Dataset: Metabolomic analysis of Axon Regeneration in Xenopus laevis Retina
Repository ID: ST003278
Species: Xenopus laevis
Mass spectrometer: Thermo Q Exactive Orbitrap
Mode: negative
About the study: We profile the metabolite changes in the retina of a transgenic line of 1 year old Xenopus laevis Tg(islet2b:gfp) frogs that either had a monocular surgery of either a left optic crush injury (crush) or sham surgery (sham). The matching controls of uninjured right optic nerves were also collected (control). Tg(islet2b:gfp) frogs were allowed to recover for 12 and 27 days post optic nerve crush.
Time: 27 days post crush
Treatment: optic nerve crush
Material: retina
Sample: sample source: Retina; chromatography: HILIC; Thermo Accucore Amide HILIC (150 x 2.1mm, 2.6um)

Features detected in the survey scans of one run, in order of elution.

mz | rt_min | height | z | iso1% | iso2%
219.091 | 13.94 | 1.4e4 | - | - | -
199.035 | 13.94 | 1.4e4 | - | - | -
167.931 | 13.94 | 1.3e4 | - | - | -
395.176 | 13.94 | 1.3e4 | - | - | -
218.817 | 13.94 | 1.3e4 | - | - | -
418.081 | 13.94 | 1.3e4 | - | - | -
277.131 | 13.94 | 1.3e4 | - | - | -
336.078 | 13.94 | 1.3e4 | - | - | -
164.899 | 13.94 | 1.3e4 | - | - | -
142.928 | 13.94 | 1.3e4 | - | - | -
300.031 | 13.94 | 1.2e4 | - | - | -
211.058 | 13.94 | 1.2e4 | - | - | -
138.859 | 13.94 | 1.2e4 | - | - | -
178.977 | 13.94 | 1.2e4 | - | - | -
161.841 | 13.94 | 1.2e4 | - | - | -
121.003 | 13.94 | 1.2e4 | - | - | -
99.925 | 13.94 | 1.2e4 | - | - | -
144.991 | 13.94 | 1.2e4 | - | - | -
115.003 | 13.94 | 1.2e4 | - | - | -
72.942 | 13.94 | 1.1e4 | - | - | -
128.932 | 13.94 | 1.1e4 | - | - | -
144.034 | 13.94 | 1.1e4 | - | - | -
344.979 | 13.94 | 1.1e4 | - | - | -
438.244 | 13.94 | 1.1e4 | 1 | 30 | -
242.002 | 13.94 | 1.1e4 | - | - | -
594.323 | 13.94 | 1.1e4 | - | - | -
302.029 | 13.94 | 1.1e4 | - | - | -
311.169 | 13.94 | 1.0e4 | - | - | -
169.834 | 13.94 | 9.9e3 | - | - | -
174.839 | 13.94 | 9.8e3 | - | - | -
168.989 | 13.94 | 9.7e3 | - | - | -
117.020 | 13.94 | 9.7e3 | - | - | -
220.814 | 13.94 | 9.4e3 | - | - | -
259.001 | 13.94 | 9.3e3 | - | - | -
88.003 | 13.94 | 8.9e3 | - | - | -
184.019 | 13.94 | 8.9e3 | - | - | -
70.945 | 13.94 | 8.8e3 | - | - | -
382.158 | 13.94 | 8.8e3 | - | - | -
172.842 | 13.94 | 8.7e3 | - | - | -
263.115 | 13.94 | 8.7e3 | - | - | -
321.103 | 13.94 | 8.6e3 | - | - | -
230.007 | 13.94 | 8.6e3 | - | - | -
163.988 | 13.94 | 8.4e3 | - | - | -
272.062 | 13.94 | 8.1e3 | - | - | -
157.872 | 13.94 | 8.0e3 | - | - | -
87.710 | 13.94 | 8.0e3 | - | - | -
484.264 | 13.94 | 7.8e3 | - | - | -
146.921 | 13.94 | 7.7e3 | - | - | -
170.944 | 13.94 | 7.7e3 | - | - | -
238.932 | 13.94 | 7.7e3 | - | - | -
498.280 | 13.94 | 7.5e3 | 1 | 43 | -
119.993 | 13.94 | 7.5e3 | - | - | -
130.956 | 13.94 | 7.4e3 | - | - | -
257.047 | 13.94 | 7.3e3 | - | - | -
118.930 | 13.94 | 7.3e3 | - | - | -
135.970 | 14.02 | 2.0e4 | - | - | -
136.891 | 14.08 | 1.2e5 | - | - | -
134.864 | 14.08 | 8.7e4 | - | - | -
200.119 | 14.08 | 6.1e4 | - | - | -
134.865 | 14.08 | 5.3e4 | - | - | -
167.836 | 14.08 | 4.7e4 | - | - | -
169.833 | 14.08 | 3.8e4 | - | - | -
136.862 | 14.08 | 3.5e4 | - | - | -
153.868 | 14.08 | 3.4e4 | - | - | -
148.006 | 14.08 | 3.1e4 | - | - | -
188.897 | 14.08 | 2.9e4 | - | - | -
160.841 | 14.08 | 2.7e4 | - | - | -
166.915 | 14.08 | 2.6e4 | - | - | -
190.894 | 14.08 | 1.8e4 | - | - | -
132.899 | 14.08 | 1.7e4 | - | - | -
168.912 | 14.08 | 1.7e4 | - | - | -
128.959 | 14.08 | 1.6e4 | - | - | -
136.861 | 14.08 | 1.5e4 | - | - | -
140.912 | 14.08 | 1.5e4 | - | - | -
180.972 | 14.08 | 1.5e4 | - | - | -
137.891 | 14.08 | 1.4e4 | - | - | -
171.831 | 14.08 | 1.4e4 | - | - | -
116.003 | 14.08 | 1.4e4 | - | - | -
280.070 | 14.08 | 1.3e4 | - | - | -
119.034 | 14.08 | 1.2e4 | - | - | -
142.909 | 14.08 | 1.1e4 | - | - | -
240.005 | 14.08 | 1.1e4 | - | - | -
211.973 | 14.08 | 1.1e4 | - | - | -
158.938 | 14.08 | 9.1e3 | - | - | -
248.961 | 14.08 | 9.0e3 | - | - | -
119.946 | 14.08 | 8.3e3 | - | - | -
118.000 | 14.08 | 8.3e3 | - | - | -
242.002 | 14.08 | 8.1e3 | - | - | -
278.073 | 14.08 | 8.0e3 | - | - | -
171.830 | 14.08 | 7.9e3 | - | - | -
197.038 | 14.08 | 7.7e3 | - | - | -
173.828 | 14.08 | 7.6e3 | - | - | -
117.928 | 14.08 | 7.2e3 | - | - | -
127.000 | 14.09 | 1.0e4 | - | - | -
129.975 | 14.09 | 7.7e3 | - | - | -
208.059 | 14.09 | 7.3e3 | - | - | -
193.815 | 14.13 | 1.1e5 | - | - | -
198.808 | 14.13 | 5.1e4 | - | - | -
255.822 | 14.13 | 5.1e4 | - | - | -
162.838 | 14.13 | 5.0e4 | - | - | -
257.819 | 14.13 | 4.9e4 | - | - | -
196.811 | 14.13 | 3.8e4 | - | - | -
135.894 | 14.13 | 2.3e4 | 1 | 10 | -
259.816 | 14.13 | 1.9e4 | - | - | -
172.091 | 14.13 | 1.7e4 | - | - | -
197.803 | 14.13 | 1.5e4 | - | - | -
164.835 | 14.13 | 1.4e4 | - | - | -
107.993 | 14.13 | 7.5e3 | - | - | -
172.084 | 14.16 | 1.6e4 | - | - | -
105.018 | 14.20 | 4.3e4 | - | - | -
180.972 | 14.20 | 2.9e4 | - | - | -
119.034 | 14.20 | 2.3e4 | - | - | -
248.961 | 14.20 | 2.0e4 | - | - | -
127.000 | 14.20 | 1.7e4 | - | - | -
170.943 | 14.20 | 9.1e3 | - | - | -
316.948 | 14.20 | 8.1e3 | - | - | -
82.971 | 14.21 | 4.5e4 | - | - | -
188.897 | 14.21 | 2.4e4 | - | - | -
190.894 | 14.21 | 1.4e4 | - | - | -
102.956 | 14.21 | 7.3e3 | - | - | -
134.864 | 14.27 | 6.7e4 | - | - | -
255.822 | 14.27 | 5.1e4 | - | - | -
161.841 | 14.27 | 1.5e4 | - | - | -
441.681 | 14.27 | 1.3e4 | - | - | -
439.684 | 14.27 | 9.7e3 | - | - | -
443.678 | 14.27 | 7.1e3 | - | - | -
134.894 | 14.32 | 4.0e4 | - | - | -
193.815 | 14.32 | 4.0e4 | - | - | -
162.838 | 14.32 | 1.5e4 | - | - | -
162.842 | 14.34 | 7.3e3 | - | - | -
105.959 | 14.39 | 1.5e4 | - | - | -
135.894 | 14.41 | 3.7e4 | - | - | -
135.970 | 14.41 | 2.7e4 | - | - | -
128.959 | 14.41 | 2.3e4 | - | - | -
162.838 | 14.46 | 7.5e4 | - | - | -
160.841 | 14.46 | 7.5e4 | - | - | -
158.990 | 14.46 | 7.4e4 | - | - | -
219.855 | 14.46 | 7.2e4 | - | - | -
221.852 | 14.46 | 6.8e4 | - | - | -
179.892 | 14.46 | 5.6e4 | - | - | -
128.959 | 14.46 | 5.6e4 | - | - | -
207.837 | 14.46 | 5.5e4 | - | - | -
205.839 | 14.46 | 5.5e4 | - | - | -
188.897 | 14.46 | 4.9e4 | - | - | -
116.003 | 14.46 | 4.3e4 | - | - | -
105.959 | 14.46 | 3.3e4 | - | - | -
280.071 | 14.46 | 2.9e4 | - | - | -
92.927 | 14.46 | 2.7e4 | - | - | -
94.924 | 14.46 | 2.2e4 | - | - | -
223.849 | 14.46 | 2.0e4 | - | - | -
121.003 | 14.46 | 1.9e4 | - | - | -
209.834 | 14.46 | 1.8e4 | - | - | -
128.932 | 14.46 | 1.8e4 | - | - | -
164.835 | 14.46 | 1.7e4 | - | - | -
242.002 | 14.46 | 1.7e4 | - | - | -
68.994 | 14.46 | 1.5e4 | - | - | -
178.977 | 14.46 | 1.4e4 | - | - | -
277.131 | 14.46 | 1.4e4 | - | - | -
101.947 | 14.46 | 1.4e4 | - | - | -
88.003 | 14.46 | 1.3e4 | - | - | -
130.956 | 14.46 | 1.2e4 | - | - | -
168.989 | 14.46 | 1.1e4 | - | - | -
72.942 | 14.46 | 1.0e4 | - | - | -
89.023 | 14.46 | 9.7e3 | - | - | -
218.817 | 14.46 | 9.6e3 | - | - | -
152.886 | 14.46 | 9.4e3 | - | - | -
258.985 | 14.46 | 7.5e3 | - | - | -
132.899 | 14.48 | 1.1e5 | - | - | -
345.184 | 14.48 | 1.1e5 | 1 | 23 | -
236.096 | 14.48 | 1.1e5 | 1 | 17 | 36
145.923 | 14.48 | 1.1e5 | 1 | 9 | -
132.923 | 14.48 | 1.1e5 | - | - | -
125.899 | 14.48 | 9.4e4 | 1 | 12 | 34
155.865 | 14.48 | 8.8e4 | - | - | -
135.970 | 14.48 | 8.6e4 | - | - | -
257.820 | 14.48 | 8.4e4 | - | - | -
169.863 | 14.48 | 8.2e4 | - | - | -
421.227 | 14.48 | 7.7e4 | 1 | 20 | -
189.921 | 14.48 | 7.3e4 | - | - | -
255.822 | 14.48 | 7.0e4 | - | - | -
166.915 | 14.48 | 6.9e4 | - | - | -
232.109 | 14.48 | 6.4e4 | 1 | 9 | -
212.979 | 14.48 | 6.3e4 | - | - | -
119.034 | 14.48 | 6.0e4 | - | - | -
293.090 | 14.48 | 5.8e4 | 1 | 14 | -
180.973 | 14.48 | 5.7e4 | - | - | -
260.141 | 14.48 | 5.6e4 | 1 | 13 | -
246.125 | 14.48 | 5.6e4 | 1 | 15 | -
298.097 | 14.48 | 5.5e4 | 1 | 7 | 19
206.013 | 14.48 | 5.5e4 | - | - | -
244.985 | 14.48 | 5.3e4 | - | - | -
155.873 | 14.48 | 5.3e4 | - | - | -
209.062 | 14.48 | 5.3e4 | - | - | -
125.898 | 14.48 | 5.3e4 | - | - | -
228.994 | 14.48 | 5.1e4 | - | - | -
142.928 | 14.48 | 5.1e4 | - | - | -
171.831 | 14.48 | 5.0e4 | - | - | -
171.860 | 14.48 | 4.9e4 | - | - | -
182.022 | 14.48 | 4.6e4 | - | - | -
162.902 | 14.48 | 4.3e4 | - | - | -
118.004 | 14.48 | 4.3e4 | - | - | -
284.081 | 14.48 | 4.1e4 | - | - | -
318.019 | 14.48 | 4.0e4 | - | - | -
190.894 | 14.48 | 4.0e4 | - | - | -
162.982 | 14.48 | 3.9e4 | - | - | -
270.066 | 14.48 | 3.8e4 | - | - | -
140.912 | 14.48 | 3.8e4 | - | - | -
423.208 | 14.48 | 3.8e4 | 1 | 19 | 31
110.999 | 14.48 | 3.8e4 | - | - | -
240.005 | 14.48 | 3.8e4 | - | - | -
127.000 | 14.48 | 3.7e4 | - | - | -
194.988 | 14.48 | 3.7e4 | - | - | -
168.912 | 14.48 | 3.6e4 | - | - | -
158.938 | 14.48 | 3.5e4 | - | - | -
126.935 | 14.48 | 3.4e4 | - | - | -
118.000 | 14.48 | 3.3e4 | - | - | -
153.991 | 14.48 | 3.3e4 | - | - | -
150.889 | 14.48 | 3.2e4 | - | - | -
300.032 | 14.48 | 3.2e4 | - | - | -
386.075 | 14.48 | 3.2e4 | - | - | -
248.961 | 14.48 | 3.1e4 | - | - | -
129.975 | 14.48 | 3.0e4 | - | - | -
107.993 | 14.48 | 3.0e4 | - | - | -
298.943 | 14.48 | 2.9e4 | - | - | -
172.842 | 14.48 | 2.9e4 | - | - | -
259.817 | 14.48 | 2.9e4 | - | - | -
182.988 | 14.48 | 2.8e4 | - | - | -
278.074 | 14.48 | 2.8e4 | - | - | -
167.931 | 14.48 | 2.8e4 | - | - | -
119.946 | 14.48 | 2.8e4 | - | - | -
325.185 | 14.48 | 2.7e4 | 1 | 20 | -
164.899 | 14.48 | 2.7e4 | - | - | -
99.925 | 14.48 | 2.6e4 | - | - | -
336.078 | 14.48 | 2.6e4 | - | - | -
409.192 | 14.48 | 2.6e4 | - | - | -
142.909 | 14.48 | 2.5e4 | - | - | -
219.091 | 14.48 | 2.5e4 | - | - | -
321.103 | 14.48 | 2.5e4 | - | - | -
594.323 | 14.48 | 2.4e4 | 1 | 30 | -
181.889 | 14.48 | 2.4e4 | - | - | -
211.973 | 14.48 | 2.4e4 | - | - | -
146.965 | 14.48 | 2.3e4 | - | - | -
395.176 | 14.48 | 2.3e4 | - | - | -
174.839 | 14.48 | 2.2e4 | - | - | -
70.945 | 14.48 | 2.2e4 | - | - | -
117.928 | 14.48 | 2.2e4 | - | - | -
248.973 | 14.48 | 2.2e4 | - | - | -
138.889 | 14.48 | 2.2e4 | - | - | -
311.169 | 14.48 | 2.2e4 | 1 | 21 | -
138.859 | 14.48 | 2.2e4 | - | - | -
265.148 | 14.48 | 2.2e4 | 1 | 9 | -
197.038 | 14.48 | 2.2e4 | - | - | -
173.828 | 14.48 | 2.1e4 | - | - | -
199.035 | 14.48 | 2.1e4 | - | - | -
169.835 | 14.48 | 2.1e4 | - | - | -
144.034 | 14.48 | 2.1e4 | - | - | -
282.068 | 14.48 | 2.0e4 | - | - | -
115.003 | 14.48 | 2.0e4 | - | - | -
498.280 | 14.48 | 2.0e4 | 1 | 27 | -
263.115 | 14.48 | 1.9e4 | - | - | -
211.058 | 14.48 | 1.9e4 | - | - | -
262.976 | 14.48 | 1.9e4 | - | - | -
302.029 | 14.48 | 1.8e4 | - | - | -
287.152 | 14.48 | 1.8e4 | - | - | -
118.930 | 14.48 | 1.8e4 | - | - | -
261.100 | 14.48 | 1.7e4 | - | - | -
146.908 | 14.48 | 1.7e4 | - | - | -
157.900 | 14.48 | 1.7e4 | - | - | -
433.237 | 14.48 | 1.7e4 | - | - | -
177.844 | 14.48 | 1.6e4 | - | - | -
131.915 | 14.48 | 1.6e4 | - | - | -
438.244 | 14.48 | 1.6e4 | - | - | -
171.830 | 14.48 | 1.6e4 | - | - | -
257.047 | 14.48 | 1.5e4 | - | - | -
157.872 | 14.48 | 1.5e4 | - | - | -
249.100 | 14.48 | 1.5e4 | - | - | -
131.035 | 14.48 | 1.5e4 | - | - | -
308.990 | 14.48 | 1.5e4 | - | - | -
344.979 | 14.48 | 1.5e4 | - | - | -
484.265 | 14.48 | 1.5e4 | - | - | -
163.988 | 14.48 | 1.4e4 | - | - | -
418.081 | 14.48 | 1.4e4 | - | - | -
230.007 | 14.48 | 1.4e4 | - | - | -
328.128 | 14.48 | 1.4e4 | - | - | -
129.018 | 14.48 | 1.4e4 | - | - | -
352.073 | 14.48 | 1.4e4 | - | - | -
157.870 | 14.48 | 1.4e4 | - | - | -
339.200 | 14.48 | 1.4e4 | - | - | -
335.999 | 14.48 | 1.3e4 | - | - | -
114.933 | 14.48 | 1.3e4 | - | - | -
287.995 | 14.48 | 1.3e4 | - | - | -
184.019 | 14.48 | 1.3e4 | - | - | -
160.918 | 14.48 | 1.2e4 | - | - | -
157.862 | 14.48 | 1.2e4 | - | - | -
158.072 | 14.48 | 1.2e4 | - | - | -
119.993 | 14.48 | 1.2e4 | - | - | -
272.063 | 14.48 | 1.2e4 | - | - | -
220.814 | 14.48 | 1.2e4 | - | - | -
133.923 | 14.48 | 1.2e4 | - | - | -
113.925 | 14.48 | 1.1e4 | - | - | -
148.964 | 14.48 | 1.1e4 | - | - | -
192.020 | 14.48 | 1.1e4 | - | - | -
173.857 | 14.48 | 1.0e4 | - | - | -
154.868 | 14.48 | 1.0e4 | - | - | -
131.989 | 14.48 | 1.0e4 | - | - | -
223.002 | 14.48 | 1.0e4 | - | - | -
170.944 | 14.48 | 9.9e3 | - | - | -
512.296 | 14.48 | 9.7e3 | - | - | -
293.177 | 14.48 | 9.7e3 | - | - | -
405.205 | 14.48 | 9.5e3 | - | - | -
144.056 | 14.48 | 9.3e3 | - | - | -
316.948 | 14.48 | 9.3e3 | - | - | -
118.923 | 14.48 | 9.2e3 | - | - | -
419.221 | 14.48 | 9.2e3 | - | - | -
256.994 | 14.48 | 9.2e3 | - | - | -
159.939 | 14.48 | 8.9e3 | - | - | -
201.032 | 14.48 | 8.8e3 | - | - | -
264.136 | 14.48 | 8.7e3 | - | - | -
294.982 | 14.48 | 8.6e3 | - | - | -
138.019 | 14.48 | 8.6e3 | - | - | -
190.921 | 14.48 | 8.4e3 | - | - | -
382.158 | 14.48 | 8.1e3 | - | - | -
254.012 | 14.48 | 7.9e3 | - | - | -
132.019 | 14.48 | 7.9e3 | - | - | -
194.905 | 14.48 | 7.9e3 | - | - | -
259.044 | 14.48 | 7.9e3 | - | - | -
314.113 | 14.48 | 7.7e3 | - | - | -
432.097 | 14.48 | 7.6e3 | - | - | -
429.145 | 14.48 | 7.5e3 | - | - | -
408.180 | 14.48 | 7.4e3 | - | - | -
161.071 | 14.48 | 7.3e3 | - | - | -
114.016 | 14.48 | 7.3e3 | - | - | -
337.996 | 14.48 | 7.3e3 | - | - | -
129.055 | 14.48 | 7.3e3 | - | - | -
328.055 | 14.48 | 7.2e3 | - | - | -
411.189 | 14.48 | 7.1e3 | - | - | -
193.815 | 14.51 | 5.5e4 | - | - | -
105.959 | 14.51 | 1.8e4 | - | - | -
259.001 | 14.53 | 1.2e4 | - | - | -
156.056 | 14.55 | 2.9e4 | - | - | -
172.110 | 14.55 | 8.5e3 | - | - | -
134.864 | 14.58 | 1.0e5 | - | - | -
134.865 | 14.58 | 5.8e4 | - | - | -
158.990 | 14.58 | 5.8e4 | 1 | 5 | -
167.836 | 14.58 | 5.6e4 | - | - | -
119.034 | 14.58 | 5.0e4 | - | - | -
128.959 | 14.58 | 4.9e4 | - | - | -
94.989 | 14.58 | 4.6e4 | - | - | -
148.006 | 14.58 | 4.5e4 | - | - | -
107.993 | 14.58 | 4.0e4 | - | - | -
92.927 | 14.58 | 3.8e4 | - | - | -
135.970 | 14.58 | 2.9e4 | - | - | -
116.003 | 14.58 | 2.9e4 | - | - | -
137.891 | 14.58 | 2.1e4 | - | - | -
94.924 | 14.58 | 2.0e4 | - | - | -
96.986 | 14.58 | 1.6e4 | - | - | -
105.959 | 14.58 | 1.5e4 | - | - | -
137.008 | 14.58 | 1.1e4 | - | - | -
164.835 | 14.58 | 8.0e3 | - | - | -
108.901 | 14.58 | 7.4e3 | - | - | -
135.894 | 14.63 | 4.2e4 | - | - | -
68.994 | 14.63 | 1.5e4 | - | - | -
162.838 | 14.63 | 8.8e3 | - | - | -
210.071 | 14.63 | 8.0e3 | - | - | -
131.035 | 14.63 | 7.6e3 | - | - | -
107.993 | 14.65 | 1.1e4 | - | - | -
105.018 | 14.69 | 1.1e5 | - | - | -
82.971 | 14.69 | 1.0e5 | - | - | -
188.897 | 14.69 | 2.5e4 | - | - | -
135.970 | 14.69 | 1.9e4 | - | - | -
193.815 | 14.70 | 9.3e4 | - | - | -
134.864 | 14.70 | 5.0e4 | - | - | -
160.841 | 14.70 | 3.2e4 | - | - | -
162.838 | 14.70 | 3.2e4 | - | - | -
119.034 | 14.70 | 3.0e4 | - | - | -
128.959 | 14.70 | 2.6e4 | - | - | -
92.927 | 14.70 | 2.3e4 | - | - | -
219.855 | 14.70 | 2.3e4 | - | - | -
94.989 | 14.70 | 1.8e4 | - | - | -
180.972 | 14.70 | 1.7e4 | - | - | -
94.924 | 14.70 | 1.4e4 | - | - | -
203.799 | 14.70 | 1.3e4 | - | - | -
150.889 | 14.70 | 1.0e4 | - | - | -
129.975 | 14.70 | 9.4e3 | - | - | -
164.835 | 14.70 | 9.1e3 | - | - | -
118.930 | 14.70 | 7.3e3 | - | - | -
199.035 | 14.70 | 7.2e3 | - | - | -
160.841 | 14.72 | 2.5e4 | - | - | -
92.927 | 14.77 | 2.0e4 | - | - | -
180.972 | 14.81 | 2.1e4 | - | - | -
129.975 | 14.81 | 1.0e4 | - | - | -
441.681 | 14.81 | 8.2e3 | - | - | -
102.956 | 14.83 | 2.7e4 | - | - | -
140.912 | 14.83 | 1.5e4 | - | - | -
94.924 | 14.83 | 1.5e4 | - | - | -
439.684 | 14.83 | 7.9e3 | - | - | -
134.894 | 14.84 | 1.9e4 | - | - | -
219.855 | 14.86 | 3.0e4 | - | - | -
173.091 | 14.88 | 9.6e4 | - | - | -
134.865 | 14.88 | 9.2e4 | - | - | -
